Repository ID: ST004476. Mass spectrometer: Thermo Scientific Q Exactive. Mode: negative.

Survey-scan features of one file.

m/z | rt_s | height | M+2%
331.050 | 421 | 6.3e4 | -
355.011 | 421 | 4.8e4 | -
145.006 | 422 | 1.6e5 | -
140.963 | 423 | 3.7e5 | -
286.102 | 423 | 9.4e4 | -
292.014 | 423 | 5.5e4 | -
135.030 | 423 | 5.2e4 | -
137.024 | 423 | 1.6e5 | -
289.039 | 423 | 1.0e5 | -
207.036 | 423 | 7.9e4 | -
141.071 | 424 | 3.5e5 | -
159.030 | 424 | 2.0e5 | -
105.019 | 424 | 6.3e4 | -
249.047 | 425 | 3.1e5 | -
187.097 | 425 | 1.5e5 | -
165.040 | 425 | 1.1e5 | -
357.077 | 425 | 9.2e4 | -
182.989 | 425 | 5.9e4 | -
173.082 | 425 | 8.1e4 | -
309.068 | 426 | 1.5e5 | -
417.098 | 426 | 4.9e4 | -
159.066 | 427 | 1.7e5 | -
148.952 | 427 | 6.0e4 | -
145.117 | 428 | 2.9e5 | -
280.028 | 428 | 5.9e4 | -
503.146 | 428 | 7.8e4 | -
261.002 | 428 | 6.2e4 | -
362.103 | 429 | 5.0e4 | -
147.030 | 429 | 4.5e4 | -
243.039 | 429 | 4.2e4 | -
563.167 | 429 | 4.2e4 | -
291.131 | 430 | 4.2e5 | -
335.095 | 430 | 2.8e5 | -
203.020 | 430 | 5.8e4 | -
105.019 | 430 | 5.5e4 | -
146.059 | 430 | 3.2e5 | -
140.963 | 430 | 2.4e5 | -
106.041 | 430 | 1.7e5 | -
107.025 | 430 | 6.4e4 | -
99.045 | 430 | 4.8e4 | -
125.036 | 431 | 1.5e5 | -
157.050 | 431 | 6.4e4 | -
143.035 | 431 | 5.3e4 | -
118.993 | 431 | 2.4e5 | -
119.076 | 431 | 2.4e5 | -
395.116 | 431 | 1.0e5 | -
101.072 | 432 | 1.8e5 | -
314.116 | 432 | 1.5e5 | -
649.215 | 432 | 9.0e4 | -
329.087 | 432 | 4.3e4 | -
145.117 | 433 | 3.4e5 | -
481.164 | 433 | 3.1e5 | -
145.005 | 433 | 2.8e5 | -
398.090 | 433 | 1.8e5 | -
128.055 | 433 | 1.1e5 | -
566.141 | 433 | 7.2e4 | -
315.017 | 433 | 5.5e4 | -
229.044 | 434 | 6.5e4 | -
129.039 | 434 | 6.2e4 | -
143.046 | 434 | 5.6e4 | -
145.006 | 434 | 2.9e5 | -
224.023 | 435 | 1.3e5 | -
105.955 | 435 | 1.0e5 | -
348.087 | 435 | 8.2e4 | -
148.952 | 435 | 5.7e4 | -
152.986 | 435 | 5.5e4 | -
167.044 | 436 | 4.1e5 | -
193.035 | 436 | 8.9e4 | -
115.921 | 437 | 6.1e4 | -
97.041 | 437 | 6.5e4 | -
420.072 | 437 | 4.6e4 | -
141.070 | 438 | 2.6e5 | -
119.076 | 438 | 2.1e5 | -
145.117 | 438 | 1.8e5 | -
148.952 | 438 | 7.8e4 | -
104.069 | 438 | 6.8e4 | -
106.024 | 438 | 6.8e4 | -
145.005 | 439 | 1.4e5 | -
440.137 | 439 | 5.2e4 | -
166.035 | 439 | 4.9e4 | -
272.086 | 440 | 2.8e5 | -
157.062 | 440 | 5.7e4 | -
201.077 | 440 | 4.5e4 | -
72.009 | 441 | 2.3e5 | -
140.964 | 441 | 2.2e5 | -
294.068 | 441 | 9.2e4 | -
148.952 | 441 | 7.6e4 | -
227.937 | 441 | 5.7e4 | -
166.996 | 441 | 4.3e4 | -
186.038 | 442 | 3.5e5 | -
181.134 | 442 | 3.3e5 | -
118.993 | 442 | 2.3e5 | -
97.049 | 442 | 5.3e4 | -
229.992 | 442 | 4.2e4 | -
130.051 | 443 | 6.8e4 | -
105.019 | 443 | 4.5e4 | -
126.905 | 443 | 3.4e5 | -
279.997 | 443 | 4.6e4 | -
94.030 | 444 | 4.4e5 | -
231.060 | 444 | 8.9e4 | -
269.002 | 444 | 6.6e4 | -
252.021 | 444 | 1.2e5 | -
166.016 | 444 | 9.4e4 | -
154.014 | 444 | 5.2e4 | -
208.020 | 445 | 1.1e5 | -
113.036 | 445 | 4.4e4 | -
141.071 | 446 | 2.2e5 | -
105.955 | 446 | 9.2e4 | -
104.070 | 446 | 6.8e4 | -
268.041 | 446 | 5.4e4 | -
131.046 | 447 | 6.9e4 | -
123.020 | 447 | 5.3e4 | -
139.015 | 447 | 4.2e4 | -
251.071 | 450 | 1.8e5 | -
140.963 | 451 | 2.1e5 | -
144.028 | 451 | 6.6e4 | -
104.001 | 451 | 5.1e4 | -
188.017 | 451 | 5.0e4 | -
135.045 | 452 | 1.2e5 | -
200.023 | 452 | 7.1e4 | -
105.019 | 452 | 4.4e4 | -
231.981 | 453 | 7.9e4 | -
308.099 | 453 | 4.6e4 | -
106.025 | 453 | 5.8e4 | -
104.070 | 453 | 4.2e4 | -
140.962 | 454 | 1.8e5 | -
211.134 | 455 | 1.2e5 | -
71.013 | 456 | 3.3e5 | -
126.905 | 456 | 3.3e5 | -
161.045 | 456 | 2.7e5 | -
86.025 | 456 | 8.1e4 | -
348.087 | 456 | 8.5e4 | -
241.156 | 458 | 2.7e5 | -
171.006 | 458 | 6.6e4 | -
398.119 | 458 | 4.8e4 | -
319.091 | 459 | 1.0e5 | -
141.070 | 459 | 1.7e5 | -
135.045 | 460 | 1.1e5 | -
318.096 | 460 | 8.4e4 | -
118.993 | 462 | 2.3e5 | -
148.952 | 462 | 6.7e4 | -
106.041 | 462 | 1.5e5 | -
131.083 | 464 | 3.6e5 | -
256.091 | 464 | 4.9e4 | -
126.905 | 465 | 3.4e5 | -
145.971 | 466 | 8.2e4 | -
105.955 | 466 | 8.0e4 | -
106.024 | 466 | 6.4e4 | -
259.066 | 466 | 4.2e4 | -
135.045 | 467 | 1.1e5 | -
148.952 | 467 | 6.2e4 | -
101.981 | 468 | 1.1e5 | -
136.863 | 468 | 4.6e4 | -
187.109 | 470 | 1.1e5 | -
251.071 | 472 | 2.9e5 | -
148.970 | 472 | 7.2e4 | -
172.958 | 472 | 6.7e4 | -
273.053 | 472 | 5.2e4 | -
288.008 | 473 | 4.3e4 | -
135.045 | 474 | 1.0e5 | -
118.994 | 475 | 1.9e5 | -
140.964 | 476 | 1.7e5 | -
153.998 | 476 | 4.8e4 | -
234.005 | 477 | 4.4e4 | -
119.076 | 477 | 1.9e5 | -
284.267 | 477 | 1.5e5 | -
318.033 | 477 | 7.5e4 | -
118.993 | 478 | 2.1e5 | -
299.026 | 478 | 2.1e5 | -
296.052 | 478 | 1.9e5 | -
165.020 | 478 | 8.5e4 | -
321.008 | 479 | 6.4e4 | -
135.045 | 479 | 1.1e5 | -
173.984 | 479 | 7.7e4 | -
119.077 | 480 | 2.1e5 | -
111.947 | 480 | 1.4e5 | -
250.145 | 480 | 1.6e5 | -
236.980 | 480 | 1.3e5 | -
296.942 | 480 | 1.1e5 | -
236.030 | 480 | 1.1e5 | -
258.962 | 480 | 9.3e4 | -
148.952 | 480 | 6.4e4 | -
205.160 | 480 | 5.8e4 | -
389.040 | 480 | 4.6e4 | -
279.948 | 480 | 4.4e4 | -
88.040 | 482 | 3.9e5 | -
118.993 | 482 | 2.2e5 | -
140.963 | 482 | 1.7e5 | -
106.041 | 482 | 1.1e5 | -
320.092 | 483 | 3.2e5 | -
342.074 | 483 | 4.8e4 | -
297.243 | 483 | 4.4e4 | -
119.976 | 484 | 1.5e5 | -
79.957 | 484 | 1.5e5 | -
255.987 | 484 | 9.3e4 | -
242.159 | 484 | 4.4e4 | -
131.035 | 484 | 2.6e5 | -
95.980 | 484 | 4.5e4 | -
135.045 | 485 | 1.0e5 | -
157.123 | 487 | 3.5e5 | -
141.070 | 487 | 1.5e5 | -
144.067 | 488 | 9.1e4 | -
235.953 | 488 | 1.1e5 | -
183.984 | 488 | 7.9e4 | -
182.989 | 488 | 6.2e4 | -
181.009 | 489 | 2.5e5 | -
162.960 | 489 | 1.8e5 | -
204.970 | 489 | 1.8e5 | -
207.945 | 489 | 1.3e5 | -
347.103 | 489 | 9.2e4 | -
252.930 | 489 | 6.1e4 | -
201.038 | 489 | 6.0e4 | -
261.059 | 489 | 5.8e4 | -
228.932 | 490 | 9.2e4 | -
270.942 | 490 | 6.2e4 | -
286.974 | 490 | 4.3e4 | -
263.038 | 490 | 4.2e4 | -
188.939 | 490 | 1.0e5 | -
249.956 | 490 | 7.1e4 | -
136.863 | 490 | 4.2e4 | -
143.991 | 491 | 3.3e5 | -
246.981 | 491 | 1.2e5 | -
278.013 | 491 | 4.9e4 | -
193.035 | 491 | 4.3e5 | -
141.071 | 491 | 1.8e5 | -
105.955 | 491 | 1.0e5 | -
225.994 | 491 | 5.9e4 | -
105.019 | 491 | 5.4e4 | -
164.072 | 491 | 5.2e4 | -
228.160 | 492 | 7.4e4 | -
263.012 | 492 | 5.6e4 | -
148.952 | 492 | 5.3e4 | -
99.009 | 494 | 1.8e5 | -
332.034 | 494 | 6.8e4 | -
148.952 | 494 | 6.5e4 | -
84.028 | 494 | 5.5e4 | -
292.998 | 494 | 5.4e4 | -
253.005 | 495 | 2.4e5 | -
290.023 | 495 | 7.2e4 | -
103.040 | 496 | 3.8e5 | -
145.051 | 496 | 2.0e5 | -
194.906 | 496 | 1.7e5 | -
212.093 | 496 | 9.9e4 | -
250.031 | 496 | 4.0e5 | -
161.045 | 496 | 3.1e5 | -
140.963 | 496 | 1.9e5 | -
135.045 | 496 | 1.1e5 | -
173.045 | 496 | 1.0e5 | -
316.001 | 496 | 5.1e4 | -
129.019 | 497 | 2.9e5 | -
208.020 | 497 | 1.1e5 | -
116.044 | 497 | 6.8e4 | -
784.149 | 497 | 5.7e4 | -
174.041 | 497 | 5.5e4 | -
232.027 | 497 | 5.3e4 | -
189.077 | 497 | 4.7e4 | -
273.992 | 497 | 8.2e4 | -
117.929 | 497 | 7.9e4 | -
359.045 | 498 | 2.3e5 | -
141.070 | 498 | 1.7e5 | -
528.079 | 498 | 4.9e4 | -
444.022 | 499 | 4.2e4 | -
119.077 | 500 | 2.5e5 | -
105.955 | 500 | 1.1e5 | -
136.892 | 500 | 9.2e4 | -
177.040 | 500 | 8.0e4 | -
422.040 | 500 | 7.6e4 | -
337.063 | 501 | 4.6e5 | -
147.043 | 501 | 1.1e5 | -
400.058 | 501 | 1.0e5 | -
92.011 | 501 | 9.8e4 | -
175.061 | 501 | 7.4e4 | -
266.005 | 501 | 6.5e4 | -
106.025 | 501 | 6.3e4 | -
501.119 | 501 | 4.3e4 | -
126.905 | 501 | 2.7e5 | -
310.102 | 501 | 2.2e5 | -
457.155 | 501 | 9.9e4 | -
161.913 | 501 | 7.6e4 | -
160.935 | 501 | 6.9e4 | -
373.097 | 501 | 5.9e4 | -
353.037 | 501 | 5.3e4 | -
134.866 | 502 | 1.4e5 | -
133.064 | 502 | 1.2e5 | -
479.137 | 502 | 8.2e4 | -
115.921 | 502 | 7.2e4 | -
159.939 | 502 | 5.6e4 | -
148.052 | 502 | 4.3e4 | -
119.017 | 503 | 4.6e5 | -
138.971 | 503 | 4.2e4 | -
118.993 | 503 | 3.1e5 | -
183.970 | 503 | 9.3e4 | -
244.014 | 503 | 4.8e4 | -
293.099 | 504 | 2.7e5 | -
245.971 | 504 | 2.1e5 | -
261.986 | 504 | 1.6e5 | -
506.097 | 504 | 8.8e4 | -
136.863 | 504 | 8.4e4 | -
117.004 | 504 | 5.6e4 | -
331.055 | 504 | 5.4e4 | -
173.956 | 504 | 5.1e4 | -
201.981 | 504 | 5.0e4 | -
122.025 | 504 | 3.5e5 | -
132.868 | 504 | 3.0e5 | -
134.865 | 504 | 1.8e5 | -
484.116 | 504 | 1.3e5 | -
182.009 | 504 | 7.4e4 | -
191.056 | 504 | 5.9e4 | -
349.019 | 504 | 5.4e4 | -
120.041 | 504 | 4.6e4 | -
171.958 | 505 | 1.2e5 | -
159.030 | 505 | 8.4e4 | -
263.982 | 505 | 5.2e4 | -
126.905 | 506 | 2.9e5 | -
148.906 | 506 | 1.3e5 | -
664.117 | 506 | 1.1e5 | -
152.919 | 506 | 6.9e4 | -
105.019 | 506 | 6.8e4 | -
269.212 | 506 | 5.5e4 | -
173.056 | 506 | 3.4e5 | -
124.905 | 506 | 1.1e5 | -
288.109 | 507 | 7.9e4 | -
141.030 | 507 | 4.9e4 | -
119.076 | 508 | 3.0e5 | -
236.988 | 508 | 4.4e5 | -
475.111 | 508 | 1.7e5 | -
215.837 | 508 | 1.4e5 | -
150.921 | 508 | 1.4e5 | -
497.093 | 508 | 1.2e5 | -
519.075 | 508 | 6.1e4 | -
103.040 | 509 | 3.3e5 | -
279.035 | 509 | 2.0e5 | -
657.124 | 509 | 7.5e4 | -
224.803 | 509 | 5.8e4 | -
72.993 | 510 | 2.3e5 | -
221.800 | 510 | 7.6e4 | -
71.013 | 510 | 3.5e5 | -
635.142 | 510 | 1.8e5 | -
148.906 | 510 | 1.4e5 | -
369.072 | 510 | 1.2e5 | -
304.061 | 510 | 1.2e5 | -
307.073 | 510 | 8.1e4 | -
195.014 | 510 | 4.8e4 | -
613.160 | 511 | 1.8e5 | -
235.991 | 511 | 1.2e5 | -
223.798 | 511 | 6.4e4 | -
158.090 | 511 | 5.4e4 | -
215.936 | 511 | 5.4e4 | -
305.045 | 511 | 5.1e4 | -
363.992 | 511 | 4.3e4 | -
141.070 | 511 | 1.6e5 | -
214.833 | 511 | 1.4e5 | -
361.996 | 511 | 9.4e4 | -
217.836 | 511 | 7.3e4 | -
344.032 | 511 | 6.4e4 | -
123.946 | 511 | 6.4e4 | -
404.044 | 511 | 5.3e4 | -
278.038 | 511 | 5.0e4 | -
125.945 | 511 | 4.7e4 | -
133.064 | 512 | 3.7e5 | -
321.087 | 512 | 1.9e5 | -
272.089 | 512 | 1.7e5 | -
391.054 | 513 | 2.1e5 | -
235.979 | 513 | 6.2e4 | -
217.992 | 513 | 2.5e5 | -
118.994 | 513 | 1.9e5 | -
212.835 | 513 | 1.5e5 | -
148.906 | 513 | 1.4e5 | -
140.964 | 513 | 1.1e5 | -
169.849 | 513 | 6.8e4 | -
167.851 | 513 | 5.7e4 | -
132.965 | 514 | 3.7e5 | -
410.062 | 514 | 7.6e4 | -
205.071 | 514 | 7.1e4 | -
103.040 | 514 | 3.0e5 | -
350.040 | 514 | 1.5e5 | -
157.872 | 514 | 4.6e4 | -
413.036 | 515 | 1.4e5 | -
148.952 | 515 | 5.3e4 | -
118.993 | 516 | 3.0e5 | -
125.854 | 516 | 4.8e4 | -
146.908 | 517 | 3.5e5 | -
133.033 | 517 | 9.8e4 | -
107.994 | 517 | 7.6e4 | -
123.858 | 517 | 6.1e4 | -
88.040 | 517 | 1.7e5 | -
217.007 | 517 | 1.5e5 | -
155.874 | 517 | 1.1e5 | -
128.939 | 517 | 6.3e4 | -
161.065 | 517 | 6.0e4 | -
182.043 | 518 | 1.1e5 | -
247.971 | 518 | 2.9e5 | -
132.966 | 518 | 1.2e5 | -
135.045 | 518 | 1.1e5 | -
174.932 | 518 | 5.7e4 | -
142.051 | 518 | 5.7e4 | -
249.966 | 519 | 1.1e5 | -
262.093 | 519 | 7.2e4 | -
214.033 | 519 | 5.8e4 | -
118.993 | 521 | 2.8e5 | -
